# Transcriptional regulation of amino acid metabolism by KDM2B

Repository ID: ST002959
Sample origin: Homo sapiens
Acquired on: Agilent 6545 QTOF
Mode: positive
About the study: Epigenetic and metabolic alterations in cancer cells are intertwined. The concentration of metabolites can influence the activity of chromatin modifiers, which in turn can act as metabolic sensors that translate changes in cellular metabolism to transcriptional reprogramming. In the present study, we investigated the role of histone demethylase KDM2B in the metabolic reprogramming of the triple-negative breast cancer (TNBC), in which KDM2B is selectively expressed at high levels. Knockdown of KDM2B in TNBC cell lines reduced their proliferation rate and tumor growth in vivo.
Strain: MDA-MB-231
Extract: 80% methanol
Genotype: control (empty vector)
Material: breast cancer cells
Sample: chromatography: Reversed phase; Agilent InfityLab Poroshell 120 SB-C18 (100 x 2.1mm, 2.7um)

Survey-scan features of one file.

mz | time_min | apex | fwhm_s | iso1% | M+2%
238.201 | 9.00 | 1.8e5 | 5 | - | -
107.052 | 9.02 | 4.7e5 | 5 | - | -
121.068 | 9.02 | 2.7e5 | 4 | - | -
481.210 | 9.02 | 2.0e5 | 5 | 23 | -
241.100 | 9.03 | 2.8e5 | 4 | - | -
259.238 | 9.04 | 1.9e5 | 4 | 25 | -
362.216 | 9.05 | 3.7e5 | 16 | 19 | -
334.185 | 9.05 | 3.7e5 | 16 | 18 | -
376.225 | 9.05 | 3.3e5 | 3 | 18 | -
774.637 | 9.05 | 1.6e5 | 6 | 47 | -
628.826 | 9.05 | 1.5e5 | 3 | - | -
369.234 | 9.06 | 1.8e5 | 4 | - | -
204.101 | 9.07 | 3.5e5 | 5 | - | -
290.159 | 9.07 | 1.9e5 | 21 | - | -
838.428 | 9.09 | 4.0e5 | 5 | 59 | -
838.175 | 9.09 | 2.0e5 | 4 | 155 | -
474.744 | 9.10 | 9.7e5 | 5 | 53 | -
291.115 | 9.10 | 7.0e5 | 4 | - | -
699.357 | 9.10 | 3.8e5 | 5 | 80 | -
466.572 | 9.10 | 3.3e5 | 4 | 88 | -
130.159 | 9.10 | 2.5e5 | 114 | - | -
333.206 | 9.10 | 1.8e5 | 4 | 41 | -
129.091 | 9.10 | 1.6e5 | 92 | - | -
641.618 | 9.10 | 1.5e5 | 5 | - | -
352.232 | 9.11 | 3.2e5 | 14 | 18 | -
169.122 | 9.11 | 3.1e5 | 10 | - | -
641.368 | 9.11 | 1.7e5 | 5 | 43 | -
575.129 | 9.12 | 1.7e5 | 4 | - | -
996.498 | 9.12 | 1.7e5 | 4 | 89 | -
797.601 | 9.12 | 1.6e5 | 5 | - | -
797.401 | 9.12 | 1.5e5 | 4 | - | -
257.091 | 9.13 | 3.0e5 | 6 | - | -
89.079 | 9.13 | 2.3e5 | 30 | - | -
641.117 | 9.13 | 1.5e5 | 7 | 31 | -
536.308 | 9.15 | 2.1e5 | 3 | - | -
268.103 | 9.15 | 1.8e5 | 335 | - | -
278.193 | 9.16 | 1.3e6 | 6 | 11 | -
190.180 | 9.16 | 1.2e6 | 6 | - | -
233.190 | 9.16 | 9.2e5 | 6 | - | -
245.046 | 9.16 | 9.1e5 | 6 | - | -
